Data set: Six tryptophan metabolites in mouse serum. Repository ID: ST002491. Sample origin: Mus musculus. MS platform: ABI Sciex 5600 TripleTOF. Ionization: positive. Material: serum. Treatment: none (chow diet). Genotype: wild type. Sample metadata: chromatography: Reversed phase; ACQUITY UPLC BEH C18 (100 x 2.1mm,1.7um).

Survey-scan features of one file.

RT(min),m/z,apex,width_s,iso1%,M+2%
3.93,275.110,1.5e3,10,-,-
3.93,239.149,1.0e3,10,-,-
3.93,230.138,9.4e2,8,-,-
3.93,207.063,7.1e2,10,-,-
3.93,163.076,5.7e2,10,-,-
3.93,181.086,4.3e2,10,-,-
3.93,185.081,3.3e2,10,-,-
3.93,367.150,3.2e2,8,-,-
3.93,210.924,1.6e2,21,-,-
3.93,177.948,1.3e2,23,-,-
3.93,121.064,1.0e2,21,-,-
3.93,202.951,9.7e1,21,-,-
3.93,128.971,8.5e1,18,-,-
3.97,204.983,1.2e2,13,-,-
3.97,215.017,1.2e2,23,-,-
3.97,59.049,6.6e1,26,-,-
3.97,53.844,6.0e1,18,-,-
3.97,99.969,6.0e1,16,-,-
4.02,114.091,1.6e3,10,-,-
4.02,142.938,1.4e2,109,-,-
4.02,115.963,9.2e1,57,-,-
4.02,234.964,8.0e1,18,-,-
4.06,301.139,1.7e2,34,-,-
4.06,113.059,7.6e1,23,-,-
4.10,283.127,2.3e3,10,-,-
4.10,190.050,1.3e3,13,-,-
4.10,348.069,8.6e2,13,-,-
4.10,146.060,5.0e2,13,-,-
4.10,160.075,4.7e2,21,-,-
4.10,132.101,2.2e2,18,-,-
4.15,258.019,2.7e3,8,-,-
4.15,141.091,1.8e3,13,-,-
4.15,347.038,1.6e3,8,-,-
4.15,509.132,9.3e2,13,28,29
4.15,140.068,6.3e2,16,-,-
4.15,245.100,6.3e2,8,-,-
4.15,308.090,3.3e2,41,-,-
4.15,332.098,1.6e2,41,-,-
4.15,434.222,1.5e2,10,-,-
4.19,286.013,6.0e2,16,-,-
4.19,356.992,5.3e2,10,-,-
4.19,359.128,5.0e2,10,-,-
4.19,332.092,2.9e2,23,-,-
4.19,481.138,2.0e2,18,-,-
4.19,236.943,2.0e2,96,-,-
4.19,519.137,1.8e2,23,-,-
4.19,195.915,1.2e2,26,-,-
4.23,155.069,2.7e3,18,-,-
4.23,244.003,1.3e3,13,-,-
4.23,127.075,7.3e2,13,-,-
4.23,313.143,2.0e2,36,-,-
4.23,159.113,1.3e2,18,-,-
4.23,182.961,1.2e2,65,-,-
4.28,201.110,7.6e2,8,-,-
4.28,182.080,3.7e2,23,-,-
4.28,230.101,2.3e2,18,-,-
4.28,357.069,2.2e2,28,-,-
4.28,489.106,2.2e2,10,-,-
4.28,161.096,1.9e2,47,-,-
4.28,375.096,1.6e2,28,-,-
4.28,204.125,1.3e2,21,-,-
4.32,213.109,8.3e2,21,-,-
4.32,160.096,6.4e2,10,-,-
4.32,149.023,2.3e2,80,-,-
4.32,186.956,2.1e2,44,-,-
4.32,392.291,1.9e2,36,-,-
4.36,181.084,2.4e2,16,-,-
4.36,269.952,2.0e2,21,-,-
4.36,114.970,1.3e2,26,-,-
4.36,121.064,8.4e1,18,-,-
4.36,193.083,7.7e1,16,-,-
4.40,365.084,1.8e3,10,22,-
4.40,211.094,1.8e3,10,-,-
4.40,153.091,9.1e2,10,-,-
4.40,287.161,9.1e2,8,-,-
4.40,218.970,5.4e2,21,-,-
4.40,425.118,4.4e2,8,-,-
4.40,171.100,2.8e2,10,-,-
4.40,309.204,2.6e2,65,-,-
4.40,253.980,2.3e2,16,-,-
4.40,269.950,2.3e2,21,-,-
4.40,205.095,2.1e2,16,-,-
4.40,55.008,1.9e2,75,-,-
4.40,251.091,1.7e2,34,-,-
4.40,235.170,1.3e2,21,-,-
4.40,157.087,1.3e2,18,-,-
4.40,245.927,8.7e1,13,-,-
4.40,98.961,8.6e1,18,-,-
4.45,173.081,2.4e3,13,-,-
4.45,283.176,9.2e2,8,-,-
4.45,385.610,7.8e2,18,44,-
4.45,281.101,4.3e2,8,-,-
4.45,241.107,3.7e2,13,-,-
4.45,341.095,2.4e2,23,-,-
4.45,384.310,2.0e2,28,-,-
4.45,286.954,2.0e2,13,-,-
4.45,215.090,1.3e2,21,-,-
4.45,310.979,1.3e2,21,-,-
4.45,133.928,1.0e2,16,-,-
4.49,325.093,2.9e2,16,-,-
4.49,257.100,2.2e2,18,-,-
4.49,130.049,7.2e1,18,-,-
4.53,190.933,1.7e2,54,-,-
4.53,177.948,1.2e2,21,-,-
4.53,361.234,1.1e2,18,-,-
4.53,72.937,1.1e2,26,-,-
4.53,143.959,1.1e2,23,-,-
4.58,343.147,2.9e2,10,-,-
4.58,245.078,1.1e2,18,-,-
4.62,501.266,2.9e2,13,-,-
4.62,318.985,1.6e2,10,-,-
4.66,318.192,1.6e3,13,-,-
4.66,227.129,1.2e2,13,-,-
4.71,213.111,1.7e3,13,-,-
4.71,481.139,1.5e3,16,-,-
4.71,203.052,1.4e3,10,-,-
4.71,162.055,3.5e2,10,-,-
4.71,206.999,3.3e2,13,-,-
4.71,317.121,2.9e2,23,-,-
4.71,155.107,1.6e2,10,-,-
4.75,276.180,2.6e3,13,-,-
4.75,253.105,2.4e3,8,15,-
4.75,289.127,9.7e2,8,-,-
4.75,177.091,6.6e2,13,-,-
4.75,195.100,6.1e2,10,-,-
4.75,271.114,5.7e2,23,-,-
4.75,327.140,4.2e2,18,-,-
4.75,393.080,1.8e2,18,-,-
4.79,377.930,4.3e2,26,-,-
4.79,247.087,3.8e2,16,-,-
4.79,287.080,3.5e2,23,-,-
4.79,193.084,3.3e2,18,-,-
4.79,359.133,2.5e2,21,-,-
4.79,271.118,2.5e2,10,-,-
4.79,263.139,2.4e2,16,-,-
4.79,249.185,1.9e2,39,-,-
4.79,387.885,1.7e2,16,-,-
4.79,277.013,1.6e2,23,-,-
4.79,245.001,1.4e2,23,-,-
4.79,177.054,1.1e2,36,-,-
4.84,257.981,2.6e3,21,8,7
4.84,144.102,2.1e3,16,-,-
4.84,134.060,1.6e3,21,-,-
4.84,125.107,1.2e3,13,-,-
4.84,232.977,1.2e3,23,26,-
4.84,507.118,8.3e2,16,22,-
4.84,492.973,8.1e2,18,25,-
4.84,482.202,5.9e2,8,-,-
4.84,727.962,5.9e2,10,-,-
4.84,502.929,4.2e2,16,-,-
4.84,133.052,3.9e2,21,-,-
4.84,400.988,3.4e2,16,-,-
4.84,521.297,3.1e2,10,-,-
4.84,284.939,3.1e2,21,-,-
4.84,215.018,2.3e2,26,-,-
4.84,349.990,1.7e2,16,-,-
4.84,82.996,1.3e2,98,-,-
4.88,239.089,2.3e3,21,-,-
4.88,262.165,1.7e3,13,-,-
4.88,199.096,7.5e2,8,-,-
4.88,132.044,6.5e2,23,-,-
4.88,399.982,6.0e2,16,-,-
4.88,420.179,5.8e2,18,-,-
4.88,265.099,4.8e2,21,26,-
4.88,612.921,3.7e2,18,-,-
4.88,467.969,2.1e2,16,-,-
4.88,155.070,2.0e2,31,-,-
4.88,194.019,1.5e2,18,-,-
4.92,308.963,1.3e3,23,16,-
4.92,292.991,5.8e2,23,-,-
4.92,214.017,5.3e2,21,-,-
4.92,304.132,3.2e2,16,-,-
4.92,290.990,3.1e2,13,-,-
4.92,309.201,2.0e2,34,-,-
4.92,251.962,1.6e2,21,-,-
4.92,156.965,1.5e2,129,-,-
4.92,83.997,1.2e2,57,-,-
5.01,245.136,2.0e3,13,12,-
5.01,207.062,1.8e3,10,-,-
5.01,185.080,3.7e2,18,-,-
5.01,411.161,3.5e2,16,-,-
5.01,55.934,9.4e1,34,-,-
5.05,151.075,2.7e3,8,-,-
5.05,123.080,2.5e3,8,8,-
5.05,241.104,1.8e3,16,-,-
5.05,141.091,4.2e2,10,-,-
5.05,361.234,1.7e2,21,-,-
5.05,554.298,1.7e2,18,-,-
5.05,166.089,1.3e2,18,-,-
5.05,164.920,1.2e2,23,-,-
5.10,463.291,6.5e2,18,-,-
5.10,245.079,1.8e2,21,-,-
5.10,193.921,9.6e1,21,-,-
5.10,145.928,9.5e1,21,-,-
5.10,318.041,9.0e1,21,-,-
5.10,126.959,8.7e1,23,-,-
5.10,307.587,7.4e1,23,-,-
5.14,299.046,2.2e3,10,-,-
5.14,463.127,1.7e3,26,22,-
5.14,485.274,1.1e3,18,-,-
